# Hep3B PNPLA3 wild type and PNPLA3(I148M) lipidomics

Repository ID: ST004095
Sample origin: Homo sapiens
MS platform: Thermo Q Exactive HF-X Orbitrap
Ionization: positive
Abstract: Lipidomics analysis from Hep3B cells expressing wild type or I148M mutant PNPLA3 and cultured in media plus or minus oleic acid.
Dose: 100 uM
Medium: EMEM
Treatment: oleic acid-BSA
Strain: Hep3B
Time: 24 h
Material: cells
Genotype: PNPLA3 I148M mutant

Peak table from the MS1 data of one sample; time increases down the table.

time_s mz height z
635 1576.112 6.9e5 -
636 703.934 1.2e6 -
636 723.549 1.0e6 -
637 715.061 1.2e6 -
637 704.235 1.1e6 -
637 371.264 6.9e5 -
638 698.147 6.9e6 -
638 709.065 6.8e6 -
638 1428.123 5.2e6 1
638 710.079 3.1e6 1
638 699.139 3.0e6 -
638 723.048 2.8e6 -
638 1066.348 2.2e6 2
638 1460.123 1.2e6 -
638 1485.133 1.2e6 1
638 1417.132 1.1e6 2
638 1433.107 7.3e5 1
638 1483.116 6.3e5 -
639 1076.841 2.2e6 1
639 1467.105 1.4e6 1
639 1428.623 1.1e6 -
640 703.667 4.1e6 1
640 703.710 2.4e6 -
641 1445.126 5.1e6 1
641 685.567 4.1e6 1
641 707.583 3.7e6 -
641 569.542 3.2e6 -
641 703.911 2.2e6 1
641 703.730 1.9e6 -
641 1459.118 1.7e6 -
641 563.504 8.3e5 -
641 700.136 7.4e5 -
642 536.504 6.5e6 1
642 376.395 4.3e6 -
642 703.459 2.2e6 -
642 1077.340 2.1e6 2
642 703.439 1.9e6 -
642 792.539 1.3e6 -
642 391.777 1.1e6 -
642 346.334 6.6e5 -
